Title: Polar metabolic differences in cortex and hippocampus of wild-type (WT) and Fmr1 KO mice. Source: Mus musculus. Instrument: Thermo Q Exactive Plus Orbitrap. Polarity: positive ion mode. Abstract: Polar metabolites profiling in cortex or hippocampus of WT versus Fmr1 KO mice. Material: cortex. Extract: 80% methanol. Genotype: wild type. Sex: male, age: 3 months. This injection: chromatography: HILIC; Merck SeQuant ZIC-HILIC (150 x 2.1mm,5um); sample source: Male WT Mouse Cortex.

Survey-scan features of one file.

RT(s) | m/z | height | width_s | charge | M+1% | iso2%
12 | 144.982 | 8.0e6 | 6 | 1 | 5 | 44
16 | 118.086 | 6.7e6 | 53 | - | - | -
18 | 123.055 | 2.1e6 | 23 | - | - | -
18 | 103.956 | 9.3e5 | 6 | - | - | -
23 | 171.149 | 9.3e6 | 23 | - | - | -
23 | 185.111 | 9.6e5 | 13 | - | - | -
23 | 279.093 | 9.3e5 | 25 | - | - | -
23 | 113.108 | 8.9e5 | 12 | - | - | -
25 | 158.096 | 6.9e6 | 9 | - | - | -
25 | 88.076 | 3.7e6 | 25 | - | - | -
26 | 74.097 | 5.3e6 | 12 | - | - | -
28 | 144.982 | 6.5e6 | 9 | 1 | 5 | 43
29 | 104.107 | 1.5e6 | 13 | - | - | -
31 | 74.097 | 6.9e6 | 10 | - | - | -
31 | 88.076 | 3.8e6 | 28 | - | - | -
32 | 144.982 | 5.3e6 | 6 | 1 | 6 | 53
32 | 123.055 | 2.0e6 | 7 | - | - | -
39 | 123.055 | 2.0e6 | 7 | - | - | -
39 | 113.108 | 8.7e5 | 23 | - | - | -
41 | 171.149 | 7.7e6 | 7 | - | - | -
41 | 144.982 | 3.9e6 | 6 | - | - | -
51 | 74.097 | 5.8e6 | 15 | - | - | -
53 | 171.149 | 9.3e6 | 34 | - | - | -
53 | 158.096 | 6.3e6 | 10 | 1 | 11 | -
53 | 144.982 | 5.9e6 | 4 | 1 | 4 | 45
53 | 157.079 | 2.1e6 | 6 | 1 | 8 | -
53 | 215.154 | 1.5e6 | 13 | 1 | 16 | -
54 | 123.055 | 2.1e6 | 28 | - | - | -
54 | 104.107 | 1.9e6 | 9 | 1 | 6 | -
54 | 171.113 | 1.4e6 | 18 | - | - | -
56 | 88.076 | 3.2e6 | 6 | - | - | -
57 | 104.071 | 1.6e6 | 53 | - | - | -
61 | 74.097 | 2.9e6 | 9 | - | - | -
67 | 74.097 | 7.2e6 | 6 | - | - | -
67 | 118.086 | 6.2e6 | 32 | - | - | -
67 | 144.982 | 3.4e6 | 6 | 1 | 5 | -
67 | 157.079 | 1.5e6 | 9 | 1 | 8 | -
67 | 113.108 | 1.0e6 | 22 | - | - | -
69 | 171.113 | 1.5e6 | 20 | - | - | -
75 | 158.096 | 5.3e6 | 6 | 1 | 12 | -
75 | 144.982 | 4.8e6 | 6 | 1 | 4 | 43
75 | 155.154 | 3.0e6 | 6 | - | - | -
75 | 157.079 | 2.2e6 | 4 | - | - | -
75 | 215.154 | 2.0e6 | 6 | 1 | 14 | -
75 | 104.107 | 1.7e6 | 6 | - | - | -
75 | 149.023 | 1.4e6 | 274 | - | - | -
75 | 185.111 | 1.0e6 | 6 | - | - | -
75 | 113.108 | 1.0e6 | 22 | - | - | -
75 | 279.093 | 1.0e6 | 6 | 1 | 17 | -
76 | 130.159 | 8.6e6 | 41 | 1 | 0 | -
76 | 74.097 | 4.9e6 | 20 | - | - | -
83 | 171.149 | 5.9e6 | 16 | - | - | -
85 | 836.543 | 7.4e6 | 12 | 1 | 52 | 17
85 | 627.534 | 3.3e6 | 12 | 1 | 44 | 11
85 | 146.980 | 1.4e6 | 10 | - | - | -
85 | 904.590 | 1.1e6 | 10 | 1 | 52 | 16
85 | 599.503 | 9.6e5 | 10 | 1 | 43 | 12
86 | 790.560 | 1.1e6 | 12 | 1 | 44 | 71
88 | 782.569 | 1.0e6 | 12 | 1 | 46 | 19
89 | 732.554 | 8.1e5 | 13 | 1 | 45 | -
91 | 760.585 | 4.9e6 | 13 | 1 | 46 | 17
91 | 734.569 | 4.5e6 | 14 | 1 | 43 | 12
91 | 366.139 | 4.1e6 | 23 | - | - | -
92 | 731.606 | 2.7e6 | 30 | 1 | 43 | 12
93 | 393.286 | 2.4e6 | 25 | 1 | 22 | -
93 | 376.259 | 1.9e6 | 26 | 1 | 22 | -
98 | 657.234 | 1.9e7 | 11 | 1 | 28 | 7
98 | 548.540 | 1.3e6 | 16 | 1 | 43 | 9
98 | 73.026 | 1.1e6 | 9 | - | - | -
98 | 566.551 | 8.4e5 | 14 | 1 | 43 | 10
102 | 919.492 | 2.3e6 | 23 | 2 | 94 | -
102 | 104.107 | 1.2e6 | 6 | - | - | -
105 | 258.243 | 1.5e6 | 24 | 1 | 17 | -
105 | 524.371 | 8.9e5 | 35 | - | - | -
108 | 335.221 | 2.1e6 | 14 | 1 | 21 | -
109 | 370.258 | 3.0e6 | 13 | 1 | 23 | 2
109 | 317.211 | 1.9e6 | 13 | 1 | 21 | -
111 | 522.355 | 8.0e5 | 32 | 1 | 33 | -
112 | 496.340 | 6.7e6 | 25 | 1 | 26 | 5
114 | 290.269 | 1.1e6 | 16 | 1 | 21 | -
114 | 104.107 | 7.6e5 | 17 | - | - | -
118 | 287.081 | 7.5e5 | 10 | - | - | -
119 | 226.180 | 2.3e6 | 7 | 1 | 14 | -
119 | 244.191 | 7.8e5 | 7 | 1 | 11 | -
124 | 274.092 | 6.1e6 | 9 | 1 | 12 | 2
124 | 292.103 | 2.5e6 | 9 | 1 | 12 | -
124 | 239.139 | 2.3e6 | 10 | 1 | 13 | -
124 | 948.330 | 8.9e5 | 10 | 1 | 43 | 13
124 | 566.551 | 8.9e5 | 9 | - | - | -
124 | 121.029 | 7.9e5 | 9 | - | - | -
127 | 171.113 | 2.1e6 | 29 | - | - | -
127 | 215.154 | 1.3e6 | 6 | - | - | -
127 | 104.107 | 1.1e6 | 7 | - | - | -
131 | 260.186 | 7.8e5 | 28 | 1 | 13 | -
132 | 144.982 | 2.9e6 | 6 | - | - | -
132 | 171.113 | 2.5e6 | 29 | - | - | -
132 | 195.123 | 1.4e6 | 22 | - | - | -
132 | 146.980 | 1.3e6 | 6 | - | - | -
138 | 118.087 | 5.5e6 | 23 | - | - | -
138 | 104.071 | 1.5e6 | 94 | - | - | -
138 | 114.092 | 1.1e6 | 36 | 1 | 8 | -
140 | 74.097 | 4.8e6 | 23 | 1 | 5 | -
140 | 155.154 | 2.6e6 | 6 | 1 | 8 | -
140 | 104.107 | 2.1e6 | 6 | - | - | -
140 | 157.079 | 2.0e6 | 6 | 1 | 7 | -
140 | 215.154 | 1.6e6 | 6 | 1 | 15 | 9
140 | 113.108 | 1.3e6 | 47 | - | - | -
140 | 213.098 | 1.2e6 | 49 | - | - | -
140 | 86.097 | 9.9e5 | 6 | - | - | -
147 | 144.982 | 3.6e6 | 6 | - | - | -
147 | 146.980 | 1.6e6 | 6 | - | - | -
156 | 144.982 | 4.7e6 | 6 | - | - | -
157 | 158.096 | 2.3e6 | 9 | - | - | -
159 | 123.055 | 8.3e6 | 6 | 1 | 12 | -
160 | 171.113 | 1.9e6 | 62 | - | - | -
164 | 74.097 | 3.7e6 | 12 | - | - | -
164 | 155.154 | 2.7e6 | 23 | - | - | -
164 | 215.154 | 1.8e6 | 25 | - | - | -
164 | 157.079 | 1.7e6 | 19 | - | - | -
164 | 104.107 | 1.1e6 | 15 | - | - | -
169 | 171.149 | 5.6e6 | 47 | - | - | -
169 | 114.066 | 1.7e6 | 7 | - | - | -
169 | 124.052 | 1.5e6 | 7 | - | - | -
169 | 123.049 | 1.3e6 | 24 | - | - | -
170 | 146.980 | 5.9e6 | 6 | - | - | -
170 | 127.050 | 1.4e6 | 30 | 1 | 6 | -
170 | 103.956 | 1.3e6 | 6 | - | - | -
170 | 298.097 | 8.1e5 | 35 | - | - | -
172 | 74.097 | 5.2e6 | 6 | - | - | -
175 | 123.055 | 3.2e8 | 10 | - | - | -
175 | 158.096 | 1.2e7 | 6 | 1 | 12 | -
175 | 171.149 | 7.2e6 | 6 | - | - | -
175 | 530.529 | 1.6e6 | 14 | - | - | -
175 | 111.092 | 1.2e6 | 10 | - | - | -
175 | 185.111 | 1.1e6 | 7 | - | - | -
175 | 172.112 | 8.6e5 | 6 | - | - | -
176 | 74.097 | 4.0e6 | 4 | - | - | -
176 | 80.050 | 2.6e6 | 12 | - | - | -
179 | 114.066 | 1.9e6 | 14 | - | - | -
179 | 123.041 | 1.2e6 | 11 | - | - | -
179 | 123.068 | 9.9e5 | 7 | - | - | -
180 | 123.051 | 3.3e6 | 17 | - | - | -
182 | 144.982 | 3.1e7 | 9 | - | - | -
182 | 146.980 | 1.4e7 | 9 | - | - | -
182 | 118.086 | 5.8e6 | 38 | 1 | 7 | -
182 | 74.097 | 3.2e6 | 11 | - | - | -
182 | 155.154 | 3.0e6 | 6 | 1 | 8 | -
182 | 157.079 | 2.9e6 | 6 | 1 | 6 | -
182 | 104.107 | 2.4e6 | 7 | - | - | -
182 | 215.154 | 1.9e6 | 4 | 1 | 16 | -
182 | 226.912 | 1.6e6 | 9 | - | - | -
182 | 279.093 | 1.2e6 | 6 | - | - | -
182 | 185.111 | 1.0e6 | 9 | - | - | -
182 | 86.097 | 8.2e5 | 6 | - | - | -
182 | 250.051 | 7.9e5 | 6 | - | - | -
182 | 123.045 | 7.8e5 | 16 | - | - | -
182 | 168.069 | 7.4e5 | 9 | - | - | -
185 | 123.055 | 4.4e8 | 13 | 1 | 7 | -
185 | 113.108 | 1.2e6 | 14 | - | - | -
186 | 74.097 | 4.9e6 | 13 | - | - | -
186 | 88.076 | 3.8e6 | 32 | - | - | -
186 | 124.052 | 3.5e6 | 12 | - | - | -
186 | 80.050 | 3.3e6 | 14 | 1 | 7 | -
186 | 103.956 | 2.5e6 | 11 | - | - | -
186 | 105.954 | 1.0e6 | 9 | - | - | -
187 | 153.066 | 2.0e6 | 14 | - | - | -
187 | 123.070 | 1.2e6 | 11 | - | - | -
187 | 123.043 | 8.3e5 | 14 | - | - | -
189 | 171.149 | 7.9e6 | 22 | - | - | -
189 | 136.039 | 9.3e5 | 20 | - | - | -
189 | 279.093 | 7.4e5 | 6 | - | - | -
190 | 98.985 | 1.1e6 | 14 | - | - | -
195 | 114.066 | 2.0e6 | 20 | - | - | -
196 | 118.086 | 5.8e6 | 35 | - | - | -
196 | 246.170 | 3.1e6 | 52 | 1 | 13 | -
196 | 157.079 | 2.6e6 | 6 | - | - | -
196 | 146.980 | 2.6e6 | 6 | - | - | -
196 | 250.093 | 1.8e6 | 20 | 1 | 12 | -
196 | 113.108 | 1.6e6 | 14 | - | - | -
206 | 171.149 | 5.3e6 | 13 | - | - | -
206 | 113.108 | 1.5e6 | 22 | - | - | -
209 | 98.985 | 1.1e6 | 23 | - | - | -
211 | 114.066 | 1.6e6 | 4 | - | - | -
213 | 183.078 | 2.7e6 | 338 | - | - | -
213 | 144.982 | 1.9e6 | 7 | - | - | -
213 | 215.154 | 1.1e6 | 7 | - | - | -
213 | 111.092 | 9.0e5 | 16 | - | - | -
215 | 158.096 | 8.7e6 | 6 | 1 | 12 | -
215 | 171.149 | 7.2e6 | 22 | - | - | -
215 | 74.097 | 3.9e6 | 22 | - | - | -
215 | 172.112 | 1.0e6 | 6 | 1 | 15 | -
222 | 98.985 | 1.1e6 | 7 | - | - | -
224 | 144.982 | 3.8e6 | 6 | - | - | -
224 | 104.107 | 3.0e6 | 6 | - | - | -
224 | 146.980 | 1.6e6 | 7 | - | - | -
224 | 111.092 | 1.1e6 | 17 | - | - | -
228 | 114.066 | 2.2e6 | 25 | - | - | -
231 | 168.065 | 9.0e5 | 13 | - | - | -
232 | 271.074 | 1.3e6 | 35 | 1 | 11 | -
234 | 123.055 | 5.3e6 | 13 | - | - | -
234 | 150.055 | 1.3e6 | 20 | - | - | -
235 | 144.982 | 2.1e7 | 6 | - | - | -
235 | 232.154 | 1.7e7 | 46 | 1 | 13 | 1
235 | 146.980 | 9.3e6 | 6 | - | - | -
235 | 74.097 | 4.4e6 | 13 | - | - | -
235 | 103.956 | 3.1e6 | 6 | - | - | -
235 | 168.065 | 1.2e6 | 9 | 1 | 11 | -
235 | 139.123 | 8.9e5 | 20 | 1 | 12 | -
237 | 171.149 | 1.0e7 | 6 | - | - | -
238 | 158.096 | 1.1e7 | 6 | 1 | 12 | -
238 | 155.154 | 7.3e6 | 7 | 1 | 10 | -
238 | 215.154 | 6.7e6 | 7 | 1 | 15 | -
238 | 157.079 | 5.6e6 | 9 | 1 | 8 | -
238 | 199.180 | 3.9e6 | 9 | 1 | 13 | -
238 | 111.092 | 3.7e6 | 6 | 1 | 6 | -
238 | 104.107 | 3.6e6 | 7 | - | - | -
238 | 530.529 | 2.9e6 | 7 | 1 | 43 | -
238 | 185.111 | 2.7e6 | 7 | - | - | -
238 | 279.093 | 1.8e6 | 9 | - | - | -
238 | 172.112 | 1.8e6 | 7 | - | - | -
238 | 86.097 | 1.1e6 | 13 | - | - | -
238 | 243.185 | 1.0e6 | 9 | - | - | -
238 | 183.186 | 7.4e5 | 7 | - | - | -
238 | 131.064 | 7.4e5 | 9 | - | - | -
241 | 88.076 | 2.8e6 | 10 | - | - | -
242 | 171.149 | 4.5e6 | 13 | - | - | -
244 | 88.076 | 2.9e6 | 26 | - | - | -
245 | 74.097 | 3.9e6 | 13 | - | - | -
245 | 268.089 | 2.3e6 | 32 | - | - | -
247 | 272.096 | 1.5e6 | 23 | 2 | 18 | -
248 | 268.104 | 3.7e8 | 32 | 1 | 11 | 1
250 | 269.101 | 4.9e6 | 32 | - | - | -
250 | 479.192 | 2.1e6 | 36 | - | - | -
251 | 294.100 | 7.7e5 | 36 | - | - | -
252 | 268.092 | 2.4e6 | 30 | - | - | -
254 | 74.097 | 3.1e6 | 10 | - | - | -
254 | 268.084 | 9.9e5 | 29 | - | - | -
254 | 268.150 | 7.4e5 | 10 | - | - | -
257 | 113.108 | 2.7e6 | 42 | - | - | -
258 | 136.062 | 4.8e7 | 45 | 1 | 5 | -
258 | 178.123 | 1.9e7 | 47 | 1 | 10 | -
258 | 155.154 | 1.4e7 | 6 | - | - | -
258 | 215.154 | 1.2e7 | 6 | - | - | -
258 | 171.149 | 1.1e7 | 7 | 1 | 10 | -
258 | 158.096 | 8.9e6 | 6 | 1 | 13 | -
258 | 144.982 | 8.6e6 | 7 | - | - | -
258 | 111.092 | 8.4e6 | 6 | - | - | -
258 | 104.107 | 6.3e6 | 6 | - | - | -
258 | 185.111 | 5.1e6 | 6 | - | - | -
258 | 199.180 | 4.5e6 | 6 | 1 | 12 | -
258 | 146.980 | 3.9e6 | 6 | - | - | -
258 | 279.093 | 3.0e6 | 6 | 1 | 20 | -
258 | 139.123 | 2.5e6 | 6 | 1 | 9 | -
258 | 243.185 | 1.6e6 | 9 | - | - | -
258 | 172.112 | 1.5e6 | 7 | - | - | -
258 | 168.069 | 1.3e6 | 9 | - | - | -
258 | 158.154 | 1.1e6 | 152 | - | - | -
258 | 86.097 | 9.2e5 | 6 | - | - | -
258 | 137.059 | 8.8e5 | 45 | - | - | -
258 | 372.077 | 8.4e5 | 47 | 1 | 16 | -
258 | 228.232 | 7.8e5 | 6 | - | - | -
258 | 143.118 | 7.5e5 | 9 | - | - | -
258 | 97.076 | 7.3e5 | 6 | - | - | -
264 | 144.982 | 5.0e6 | 6 | - | - | -
264 | 104.071 | 9.5e5 | 40 | - | - | -
264 | 103.956 | 9.4e5 | 9 | - | - | -
264 | 139.050 | 8.3e5 | 19 | - | - | -
265 | 141.066 | 9.3e5 | 6 | - | - | -
270 | 88.076 | 3.1e6 | 33 | - | - | -
271 | 95.061 | 8.1e5 | 7 | - | - | -
273 | 220.118 | 4.3e7 | 33 | 1 | 10 | -
273 | 113.108 | 2.2e6 | 36 | - | - | -
273 | 202.107 | 2.0e6 | 35 | - | - | -
273 | 98.985 | 1.1e6 | 60 | - | - | -
275 | 242.100 | 1.7e6 | 24 | 1 | 12 | -
277 | 184.097 | 9.3e5 | 33 | 1 | 14 | -
278 | 218.139 | 2.1e7 | 32 | 1 | 11 | 1
278 | 171.149 | 4.9e6 | 45 | - | - | -
278 | 86.097 | 9.8e5 | 6 | - | - | -
278 | 113.035 | 9.4e5 | 7 | - | - | -
280 | 158.096 | 3.9e6 | 6 | 1 | 11 | -
280 | 104.071 | 1.2e6 | 22 | 1 | 5 | -
281 | 114.066 | 5.2e7 | 20 | - | - | -
281 | 166.086 | 1.9e7 | 9 | - | - | -
281 | 158.118 | 3.0e6 | 13 | - | - | -
283 | 144.982 | 2.1e6 | 10 | - | - | -
283 | 146.980 | 1.0e6 | 10 | - | - | -
285 | 115.070 | 2.3e6 | 16 | 1 | 2 | -
287 | 241.154 | 9.3e6 | 33 | 1 | 13 | -
287 | 171.076 | 1.1e6 | 33 | 1 | 9 | -
287 | 118.065 | 1.1e6 | 10 | 1 | 13 | 12
290 | 120.081 | 4.3e7 | 16 | 1 | 0 | -
290 | 166.086 | 4.0e7 | 14 | 1 | 10 | -
290 | 212.095 | 2.0e7 | 120 | 1 | 8 | -
290 | 121.084 | 3.7e6 | 14 | 1 | 4 | 1
290 | 123.055 | 2.5e6 | 27 | - | - | -
291 | 158.118 | 3.8e6 | 16 | 1 | 8 | -
291 | 103.055 | 3.6e6 | 16 | 1 | 9 | -
293 | 144.982 | 8.6e6 | 6 | 1 | 5 | 45
293 | 113.035 | 3.7e6 | 13 | - | - | -
293 | 157.079 | 3.2e6 | 6 | - | - | -
293 | 155.154 | 2.9e6 | 6 | 1 | 10 | -
293 | 229.155 | 2.8e6 | 33 | - | - | -
293 | 215.154 | 2.6e6 | 6 | 1 | 13 | -
293 | 111.092 | 2.2e6 | 9 | - | - | -
293 | 185.111 | 1.3e6 | 6 | - | - | -
293 | 250.051 | 1.2e6 | 27 | - | - | -
293 | 104.107 | 1.1e6 | 19 | - | - | -
293 | 103.956 | 9.7e5 | 9 | - | - | -
293 | 91.055 | 8.7e5 | 52 | 1 | 7 | -
294 | 234.077 | 2.4e6 | 23 | 1 | 9 | -
296 | 214.091 | 9.1e5 | 118 | - | - | -
297 | 104.071 | 1.3e6 | 13 | - | - | -
298 | 88.076 | 3.3e6 | 13 | - | - | -
298 | 171.113 | 2.3e6 | 95 | - | - | -
298 | 302.125 | 7.7e5 | 12 | 1 | 13 | -
300 | 141.066 | 7.6e6 | 30 | 1 | 7 | -
300 | 180.032 | 2.8e6 | 19 | 1 | 5 | 6
300 | 95.061 | 2.0e6 | 33 | - | - | -
300 | 158.081 | 9.5e5 | 35 | - | - | -
301 | 159.028 | 4.0e6 | 9 | - | - | -
301 | 157.079 | 3.9e6 | 6 | - | - | -
301 | 144.982 | 3.4e6 | 6 | - | - | -
301 | 144.102 | 2.2e6 | 9 | - | - | -
301 | 146.980 | 1.7e6 | 6 | - | - | -
301 | 138.043 | 1.6e6 | 7 | - | - | -
301 | 185.111 | 1.5e6 | 6 | - | - | -
301 | 215.154 | 1.3e6 | 6 | - | - | -
303 | 112.051 | 3.0e6 | 6 | - | - | -
306 | 138.049 | 9.1e6 | 10 | - | - | -
306 | 88.076 | 3.3e6 | 7 | - | - | -
306 | 86.097 | 2.2e6 | 6 | - | - | -
306 | 137.039 | 8.1e5 | 20 | - | - | -
307 | 104.071 | 1.6e6 | 16 | - | - | -
307 | 137.050 | 1.1e6 | 20 | - | - | -
310 | 268.104 | 1.7e7 | 6 | 1 | 10 | -
310 | 123.055 | 4.2e6 | 4 | - | - | -
310 | 112.051 | 4.1e6 | 10 | - | - | -
310 | 136.062 | 3.8e6 | 6 | - | - | -
310 | 218.139 | 2.4e6 | 6 | 1 | 9 | -
310 | 220.118 | 2.3e6 | 6 | - | - | -
311 | 262.165 | 4.3e6 | 33 | - | - | -
311 | 138.043 | 2.8e6 | 17 | 1 | 7 | -
311 | 113.108 | 2.3e6 | 10 | 1 | 10 | -
311 | 182.104 | 1.9e6 | 20 | 1 | 9 | -
311 | 185.111 | 7.4e5 | 26 | - | - | -
313 | 137.046 | 2.0e8 | 20 | 1 | 6 | -
313 | 88.076 | 3.2e6 | 38 | - | - | -
313 | 85.029 | 1.1e6 | 9 | - | - | -
314 | 112.051 | 3.8e6 | 10 | 1 | 4 | -
314 | 148.097 | 1.0e6 | 27 | 1 | 8 | -
316 | 159.028 | 8.3e6 | 21 | 1 | 6 | -
316 | 171.149 | 4.3e6 | 14 | - | - | -
316 | 175.002 | 2.0e6 | 21 | 1 | 6 | -
316 | 295.066 | 1.9e6 | 19 | - | - | -
317 | 144.982 | 1.3e6 | 4 | - | - | -
317 | 268.140 | 1.3e6 | 17 | - | - | -
320 | 132.102 | 1.2e7 | 21 | 1 | 7 | 1
320 | 85.029 | 1.6e6 | 6 | - | - | -
321 | 144.102 | 7.3e6 | 23 | 1 | 8 | -
321 | 86.097 | 5.9e6 | 17 | 1 | 6 | -
321 | 114.066 | 2.0e6 | 10 | - | - | -
323 | 144.982 | 1.9e6 | 6 | - | - | -
323 | 157.079 | 1.8e6 | 17 | - | - | -
323 | 146.980 | 8.6e5 | 7 | - | - | -
324 | 74.097 | 4.5e6 | 75 | - | - | -
326 | 111.092 | 1.6e6 | 17 | - | - | -
327 | 427.108 | 9.0e5 | 13 | 1 | 15 | -
328 | 204.115 | 1.9e6 | 27 | 1 | 7 | -
330 | 145.049 | 8.5e5 | 17 | 1 | 11 | -
333 | 205.121 | 8.6e5 | 23 | - | - | -
334 | 204.123 | 2.4e8 | 31 | 1 | 10 | 1
334 | 85.029 | 2.2e6 | 19 | 1 | 5 | -
337 | 150.058 | 2.9e6 | 7 | - | - | -
338 | 162.076 | 3.9e6 | 36 | 1 | 7 | -
338 | 145.050 | 8.2e5 | 7 | - | - | -
341 | 138.043 | 2.0e6 | 9 | - | - | -
341 | 157.079 | 1.4e6 | 9 | - | - | -
341 | 198.087 | 9.6e5 | 17 | - | - | -
343 | 118.086 | 9.6e7 | 11 | 1 | 0 | -
343 | 86.097 | 6.1e6 | 23 | - | - | -
344 | 84.045 | 1.2e6 | 13 | - | - | -
346 | 537.169 | 3.0e6 | 22 | 1 | 25 | 6
346 | 219.097 | 1.7e6 | 14 | 1 | 9 | -
346 | 144.982 | 8.9e5 | 9 | - | - | -
346 | 118.083 | 8.2e5 | 20 | - | - | -
346 | 119.035 | 7.4e5 | 22 | - | - | -
347 | 137.046 | 1.9e8 | 22 | 1 | 6 | -
347 | 269.088 | 2.0e7 | 23 | 1 | 10 | -
347 | 559.150 | 7.6e6 | 29 | 1 | 23 | 5
347 | 138.043 | 2.8e6 | 6 | - | - | -
347 | 110.035 | 7.7e5 | 22 | - | - | -
347 | 314.146 | 7.4e5 | 24 | 1 | 11 | -
348 | 118.086 | 1.1e8 | 13 | 1 | 5 | -
348 | 215.154 | 1.4e6 | 9 | 1 | 12 | -
350 | 104.053 | 2.1e6 | 6 | 1 | 6 | -
350 | 84.045 | 1.4e6 | 6 | - | - | -
350 | 137.040 | 1.3e6 | 17 | - | - | -
351 | 150.058 | 1.9e7 | 11 | 1 | 5 | 4
353 | 212.095 | 1.6e7 | 131 | - | - | -
